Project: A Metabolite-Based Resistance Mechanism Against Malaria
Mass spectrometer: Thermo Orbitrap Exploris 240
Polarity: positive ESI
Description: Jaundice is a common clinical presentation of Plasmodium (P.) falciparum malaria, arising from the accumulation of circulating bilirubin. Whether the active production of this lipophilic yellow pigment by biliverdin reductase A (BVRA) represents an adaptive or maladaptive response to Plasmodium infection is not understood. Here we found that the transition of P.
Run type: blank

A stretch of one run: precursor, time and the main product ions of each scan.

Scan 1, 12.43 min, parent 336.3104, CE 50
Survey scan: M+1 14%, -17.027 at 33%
strong (>30%): 69.4633 77.6807 80.3438 90.8777 143.4114 246.0451 267.5589

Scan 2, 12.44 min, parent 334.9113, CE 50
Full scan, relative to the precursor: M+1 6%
strong (>30%): 51.0229 53.6810 63.8328 81.6933 100.9841 256.4055 327.2871

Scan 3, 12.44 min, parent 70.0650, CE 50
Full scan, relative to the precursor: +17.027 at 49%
strong (>30%): 70.0653
medium (5-30%): 69.8969

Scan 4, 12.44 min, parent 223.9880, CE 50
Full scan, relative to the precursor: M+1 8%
strong (>30%): 50.1521 94.7768 122.0217

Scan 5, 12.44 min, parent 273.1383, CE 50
strong (>30%): 167.0736 180.0818 203.2570 230.9299

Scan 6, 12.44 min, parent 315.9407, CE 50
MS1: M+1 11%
strong (>30%): 56.0634 91.1703 100.5444 117.6338

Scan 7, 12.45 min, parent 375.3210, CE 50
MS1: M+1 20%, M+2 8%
strong (>30%): 57.9632 71.3747 99.4527 112.9352 171.5821 225.6218 305.3500 307.4623

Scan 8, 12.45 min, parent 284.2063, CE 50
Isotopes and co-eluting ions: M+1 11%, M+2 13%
strong (>30%): 73.0211 170.4239

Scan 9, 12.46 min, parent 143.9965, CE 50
strong (>30%): 72.0809 76.0058 119.0301 123.9171

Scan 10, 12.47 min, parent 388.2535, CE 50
strong (>30%): 70.9883 72.4526 182.7446 251.2119 302.0713

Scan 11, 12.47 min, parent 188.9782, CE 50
strong (>30%): 73.5576 91.2711 93.0047 97.4538 120.9644 183.7631

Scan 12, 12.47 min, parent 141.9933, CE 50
strong (>30%): 50.9557 118.9683 119.4830

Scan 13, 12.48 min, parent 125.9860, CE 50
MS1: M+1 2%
strong (>30%): 40.1321 59.0236 61.7336 66.2048 84.9599

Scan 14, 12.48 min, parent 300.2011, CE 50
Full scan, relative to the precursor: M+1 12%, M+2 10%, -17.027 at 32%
strong (>30%): 54.6371 64.5748 72.2583 83.2939 89.0603 108.6374 139.8447 147.5989 196.0663

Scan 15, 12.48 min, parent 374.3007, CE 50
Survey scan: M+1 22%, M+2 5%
strong (>30%): 152.8773 303.1835

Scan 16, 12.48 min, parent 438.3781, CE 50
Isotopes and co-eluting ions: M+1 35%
strong (>30%): 50.9312 56.1724 89.0597 237.3207 258.4324 433.5999

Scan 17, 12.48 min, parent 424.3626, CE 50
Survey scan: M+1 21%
strong (>30%): 163.2134 292.7562 334.0867

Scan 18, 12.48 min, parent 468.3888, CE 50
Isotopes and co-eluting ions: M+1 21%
strong (>30%): 60.1743 60.7830 68.8868 77.6938 78.0396 105.8258 135.2041 218.6001

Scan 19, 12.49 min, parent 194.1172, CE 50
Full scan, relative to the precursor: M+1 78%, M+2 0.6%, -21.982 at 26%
strong (>30%): 135.0439 194.1168
medium (5-30%): 58.0652 107.0492 113.9003

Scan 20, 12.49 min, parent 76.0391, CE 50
strong (>30%): 46.2545 58.0648 58.5491 62.0169 76.0393

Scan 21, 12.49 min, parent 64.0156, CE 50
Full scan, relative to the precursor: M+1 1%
strong (>30%): 41.4432

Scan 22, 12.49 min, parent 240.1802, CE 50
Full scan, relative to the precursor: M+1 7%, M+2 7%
strong (>30%): 131.9951 141.9876

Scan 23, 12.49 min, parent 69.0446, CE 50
strong (>30%): 69.0446
medium (5-30%): 56.8222 65.0225

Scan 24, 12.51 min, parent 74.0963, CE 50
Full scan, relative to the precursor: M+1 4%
strong (>30%): 74.0964
medium (5-30%): 46.0651

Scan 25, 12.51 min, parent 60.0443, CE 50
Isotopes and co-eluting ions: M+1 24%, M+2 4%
strong (>30%): 43.0178 60.0443
weak (<5%): 42.0337

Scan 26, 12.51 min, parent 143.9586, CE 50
strong (>30%): 42.9562 72.0809 88.1126 120.1470 125.9317

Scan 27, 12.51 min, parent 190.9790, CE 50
strong (>30%): 57.7792 81.7065 89.8088 128.1349 178.2825

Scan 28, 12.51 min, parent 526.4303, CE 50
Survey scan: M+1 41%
strong (>30%): 93.6505 145.7058 222.1422 347.9912 466.8194

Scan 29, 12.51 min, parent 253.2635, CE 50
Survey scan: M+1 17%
strong (>30%): 54.0875 54.9890 80.1880 146.6742 197.3090 253.2650
medium (5-30%): 157.7358 170.8835

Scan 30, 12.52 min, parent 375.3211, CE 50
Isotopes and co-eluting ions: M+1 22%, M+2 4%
strong (>30%): 61.8884 111.1754 166.7013

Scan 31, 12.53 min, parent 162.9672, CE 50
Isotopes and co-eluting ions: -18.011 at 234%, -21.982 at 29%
strong (>30%): 42.0592 89.8490

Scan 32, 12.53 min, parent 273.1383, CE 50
strong (>30%): 64.9312 110.1238 111.1032 167.0718 167.1184 180.0807 192.8027 262.9772 273.1373

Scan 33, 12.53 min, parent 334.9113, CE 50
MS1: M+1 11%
strong (>30%): 85.0467 211.6072

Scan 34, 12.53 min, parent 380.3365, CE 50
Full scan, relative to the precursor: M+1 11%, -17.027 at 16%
strong (>30%): 149.8145 151.4056 295.0936

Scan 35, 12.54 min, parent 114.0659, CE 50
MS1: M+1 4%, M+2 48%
strong (>30%): 44.0494 114.0658
medium (5-30%): 72.0807

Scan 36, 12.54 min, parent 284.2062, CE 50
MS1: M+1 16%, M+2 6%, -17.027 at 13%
strong (>30%): 59.4531 70.6299 206.8952 258.3860

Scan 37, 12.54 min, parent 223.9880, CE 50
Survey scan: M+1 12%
strong (>30%): 55.2663 72.9929 111.3524 116.7965 118.9785 154.7448

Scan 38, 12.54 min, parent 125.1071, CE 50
strong (>30%): 125.1072
medium (5-30%): 53.0529

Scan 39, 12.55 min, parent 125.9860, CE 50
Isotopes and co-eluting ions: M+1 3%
strong (>30%): 41.1080 62.5188 83.7628 84.9597 87.2506 87.4458 91.2148 104.8184 115.0013 118.6889

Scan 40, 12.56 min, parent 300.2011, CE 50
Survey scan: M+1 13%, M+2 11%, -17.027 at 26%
strong (>30%): 59.2008 68.2642 71.2436 125.7922 131.6806 187.6477 191.6868 233.3846

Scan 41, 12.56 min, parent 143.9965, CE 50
strong (>30%): 44.8303 72.0809 84.0390 85.7526 94.8939 98.7812

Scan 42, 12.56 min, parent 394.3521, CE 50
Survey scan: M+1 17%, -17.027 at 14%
strong (>30%): 75.7945 78.5532 111.7897 228.4275

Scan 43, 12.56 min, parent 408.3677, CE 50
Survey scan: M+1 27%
strong (>30%): 60.7608 86.6055 89.1882 91.9044 97.9057 250.8182

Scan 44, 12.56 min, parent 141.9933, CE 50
strong (>30%): 45.7453 73.3162 78.3984 112.3738 118.9676

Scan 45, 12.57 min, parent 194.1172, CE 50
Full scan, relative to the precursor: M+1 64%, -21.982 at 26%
strong (>30%): 135.0439 194.1172
medium (5-30%): 58.0651 83.1098 107.0492

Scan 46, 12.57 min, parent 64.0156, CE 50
strong (>30%): 40.3863 41.3949 42.3138 51.3420 51.6285 51.6349 53.1408 54.5600 56.3883 57.4810 57.5498 58.0902 60.7574 61.1109

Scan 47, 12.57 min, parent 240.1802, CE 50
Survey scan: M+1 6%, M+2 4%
strong (>30%): 51.6428 52.5508 62.6894 84.1112 133.5941 158.2291 202.5222

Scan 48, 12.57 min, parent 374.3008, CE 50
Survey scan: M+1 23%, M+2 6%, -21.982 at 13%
strong (>30%): 65.2297 66.0669 110.9517 127.6620 144.1540

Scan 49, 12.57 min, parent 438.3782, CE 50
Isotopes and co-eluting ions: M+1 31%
strong (>30%): 89.0597 129.8309 297.1275 349.0776

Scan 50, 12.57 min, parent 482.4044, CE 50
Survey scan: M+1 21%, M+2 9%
strong (>30%): 93.7815 113.4206 163.6742 460.8664

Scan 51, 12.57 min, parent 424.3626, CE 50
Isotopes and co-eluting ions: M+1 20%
strong (>30%): 51.6945 67.4911 126.9134 174.4737 211.2593 269.5972

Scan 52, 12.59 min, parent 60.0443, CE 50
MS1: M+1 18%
strong (>30%): 43.0178 60.0443
weak (<5%): 42.0338

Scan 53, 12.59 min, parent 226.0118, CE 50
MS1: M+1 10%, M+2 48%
strong (>30%): 55.4711 56.6848 75.9197 77.3260 97.7550

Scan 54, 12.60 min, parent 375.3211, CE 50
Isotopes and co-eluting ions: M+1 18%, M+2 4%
strong (>30%): 50.5447 53.4018 102.2760 231.2857 258.6354

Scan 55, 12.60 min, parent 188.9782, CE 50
strong (>30%): 57.2662 62.8717 67.1515 67.5063 67.5684 80.5298 80.6358 121.9728 146.1934

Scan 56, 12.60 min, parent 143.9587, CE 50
strong (>30%): 41.4392 42.8739 52.2285 55.5198 55.7864 57.1052 72.0809 105.7969

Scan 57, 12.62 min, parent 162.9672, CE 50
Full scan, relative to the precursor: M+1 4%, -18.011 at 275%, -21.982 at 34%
strong (>30%): 42.2253 54.9829 57.3513 82.9151 89.3301 94.6715

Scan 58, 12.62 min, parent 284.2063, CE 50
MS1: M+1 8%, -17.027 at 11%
strong (>30%): 50.0086 53.8217 98.4785 128.9501 277.7701

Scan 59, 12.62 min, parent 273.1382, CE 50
strong (>30%): 55.0415 88.0902 114.8505 125.9777 180.0810

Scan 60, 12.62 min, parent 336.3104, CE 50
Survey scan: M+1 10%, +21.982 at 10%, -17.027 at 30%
strong (>30%): 62.2754 81.9422 196.7729 271.4554 296.4945

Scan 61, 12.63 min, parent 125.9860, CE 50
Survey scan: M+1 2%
strong (>30%): 50.5063 63.4301 75.2312 84.9600 115.1078

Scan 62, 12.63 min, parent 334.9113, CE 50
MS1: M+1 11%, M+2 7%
strong (>30%): 51.7075 69.9776 140.9128

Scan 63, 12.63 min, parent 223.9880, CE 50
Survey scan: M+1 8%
strong (>30%): 51.7873 95.1207 113.9672 120.7231

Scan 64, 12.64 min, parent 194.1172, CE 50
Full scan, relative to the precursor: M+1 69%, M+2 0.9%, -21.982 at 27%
strong (>30%): 58.0651 135.0441 194.1174
medium (5-30%): 107.0493

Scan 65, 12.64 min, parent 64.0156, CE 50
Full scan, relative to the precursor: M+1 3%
strong (>30%): 46.8381 47.2498

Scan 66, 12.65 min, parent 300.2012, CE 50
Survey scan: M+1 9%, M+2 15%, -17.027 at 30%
strong (>30%): 91.3839 94.7075

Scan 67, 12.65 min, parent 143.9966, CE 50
strong (>30%): 48.9694 58.0653 72.0808 97.9798 132.0590
medium (5-30%): 106.8497

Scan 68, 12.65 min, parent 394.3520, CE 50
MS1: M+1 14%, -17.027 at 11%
strong (>30%): 54.3390 86.3630 197.8889 379.2602

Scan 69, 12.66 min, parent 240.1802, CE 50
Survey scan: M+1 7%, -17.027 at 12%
strong (>30%): 88.7085 140.7991 219.8737

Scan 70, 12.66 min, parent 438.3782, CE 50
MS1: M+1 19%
strong (>30%): 89.0598 115.1881 115.8524 121.0663 184.3141 207.7436

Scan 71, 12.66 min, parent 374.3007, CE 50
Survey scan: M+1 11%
strong (>30%): 53.7393 65.6183 79.1820 167.4946 194.5114

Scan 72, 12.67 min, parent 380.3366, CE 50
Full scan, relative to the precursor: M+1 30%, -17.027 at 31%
strong (>30%): 86.1971 138.1749 166.9768

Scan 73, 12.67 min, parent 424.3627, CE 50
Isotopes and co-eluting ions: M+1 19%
strong (>30%): 75.7850 77.3882 102.7696 109.5841 146.8041 147.3452 160.6233 234.1174 402.7111

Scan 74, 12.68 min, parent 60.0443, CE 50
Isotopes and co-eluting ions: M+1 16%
strong (>30%): 43.0178 60.0443
weak (<5%): 42.0339 45.7792

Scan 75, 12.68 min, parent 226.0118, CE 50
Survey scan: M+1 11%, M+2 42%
strong (>30%): 69.0456 93.0499 123.1245 204.8486

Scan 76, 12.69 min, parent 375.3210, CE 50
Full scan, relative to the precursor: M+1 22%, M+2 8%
strong (>30%): 50.5599 53.7974 83.9131 96.4113 113.9483 255.9704

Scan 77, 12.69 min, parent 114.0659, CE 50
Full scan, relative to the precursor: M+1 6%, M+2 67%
strong (>30%): 44.0493 72.0808 114.0662
medium (5-30%): 58.0653

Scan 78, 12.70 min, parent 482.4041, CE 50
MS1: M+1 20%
strong (>30%): 61.3950 79.4680 244.7289 374.3554 479.3338

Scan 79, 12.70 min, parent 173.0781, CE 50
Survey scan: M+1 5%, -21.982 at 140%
strong (>30%): 47.2175

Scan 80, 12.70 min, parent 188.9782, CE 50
strong (>30%): 64.8396 72.1055 73.3616 119.8225 146.6462 179.7488

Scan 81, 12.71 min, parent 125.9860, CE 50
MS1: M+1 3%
strong (>30%): 46.0700 80.6787 84.9597 118.7065

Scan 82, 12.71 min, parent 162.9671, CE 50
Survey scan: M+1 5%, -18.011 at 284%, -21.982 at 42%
strong (>30%): 57.5625 60.7512 66.2763 118.9834 126.6756

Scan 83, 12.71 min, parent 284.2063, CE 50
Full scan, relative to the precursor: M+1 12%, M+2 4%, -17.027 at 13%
strong (>30%): 53.1131 57.9926 131.4039 149.4215 177.3724 228.0130

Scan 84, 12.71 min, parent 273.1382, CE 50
strong (>30%): 56.8486 80.2865 180.0813

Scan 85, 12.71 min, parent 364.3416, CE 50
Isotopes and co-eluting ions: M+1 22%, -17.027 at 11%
strong (>30%): 65.1885 66.7513 141.2391 174.6427 318.7284

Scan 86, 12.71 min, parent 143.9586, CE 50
strong (>30%): 72.0809 93.3043
medium (5-30%): 47.1314 47.3061 54.3855 58.0388

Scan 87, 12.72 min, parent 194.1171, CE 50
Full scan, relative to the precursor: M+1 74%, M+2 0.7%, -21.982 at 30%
strong (>30%): 58.0651 135.0441 194.1171
medium (5-30%): 107.0492 190.0748

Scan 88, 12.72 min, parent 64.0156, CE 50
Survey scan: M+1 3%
strong (>30%): 42.0486 45.4298

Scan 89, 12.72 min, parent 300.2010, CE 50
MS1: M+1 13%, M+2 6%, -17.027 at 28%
strong (>30%): 64.8021 67.8573 101.2409 188.9905

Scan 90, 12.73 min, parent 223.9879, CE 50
strong (>30%): 52.6858 79.3447 89.9173 92.2671 112.5525 129.3408

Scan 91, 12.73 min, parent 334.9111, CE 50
strong (>30%): 61.3200 63.1345 87.4366 97.8947 149.4920 171.4196
